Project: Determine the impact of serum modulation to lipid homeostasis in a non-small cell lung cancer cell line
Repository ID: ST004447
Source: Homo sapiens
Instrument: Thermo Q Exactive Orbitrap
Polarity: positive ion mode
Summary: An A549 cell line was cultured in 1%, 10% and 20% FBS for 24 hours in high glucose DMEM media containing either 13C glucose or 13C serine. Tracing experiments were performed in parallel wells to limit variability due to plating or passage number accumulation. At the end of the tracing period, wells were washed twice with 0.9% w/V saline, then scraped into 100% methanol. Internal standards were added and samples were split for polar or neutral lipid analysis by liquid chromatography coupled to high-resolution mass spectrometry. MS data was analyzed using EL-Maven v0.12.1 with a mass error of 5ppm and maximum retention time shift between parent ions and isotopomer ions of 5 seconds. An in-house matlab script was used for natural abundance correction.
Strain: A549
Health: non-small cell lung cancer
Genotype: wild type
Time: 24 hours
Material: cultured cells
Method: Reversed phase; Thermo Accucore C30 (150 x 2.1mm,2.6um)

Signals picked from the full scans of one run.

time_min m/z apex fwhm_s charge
19.05 711.573 2.4e5 7 1
19.05 397.237 8.0e4 26 -
19.06 477.478 2.2e5 33 -
19.06 709.566 1.5e5 6 -
19.06 710.570 1.4e5 6 -
19.07 727.535 1.9e5 8 -
19.07 821.625 1.3e5 13 -
19.07 732.573 1.1e5 5 -
19.07 749.517 6.8e4 4 -
19.08 725.529 2.9e5 6 -
19.08 746.508 2.0e5 6 1
19.08 714.585 1.8e5 11 -
19.08 750.541 1.6e5 8 1
19.08 561.524 1.2e5 7 -
19.08 605.622 9.4e4 8 -
19.08 1036.262 6.2e4 14 -
19.09 541.291 9.0e4 9 -
19.10 622.650 2.4e5 8 1
19.10 823.632 7.2e4 14 -
19.10 446.119 6.0e4 6 -
19.11 820.621 2.5e5 14 -
19.11 558.510 1.2e5 9 -
19.11 772.522 7.3e4 4 -
19.11 352.232 6.7e4 7 -
19.11 516.291 6.7e4 5 -
19.11 376.233 6.4e4 5 -
19.12 563.465 1.2e5 8 -
19.12 586.542 7.1e4 4 -
19.12 530.312 6.6e4 11 -
19.12 336.201 6.5e4 4 -
19.13 739.654 1.8e5 15 -
19.13 799.532 1.5e5 6 1
19.13 736.645 1.3e5 14 -
19.13 499.367 6.4e4 9 -
19.14 791.593 9.7e4 18 -
19.14 719.545 7.0e4 8 -
19.14 816.589 6.6e4 8 -
19.14 615.450 6.3e4 17 -
19.15 730.625 2.4e5 13 -
19.15 734.638 2.0e5 12 -
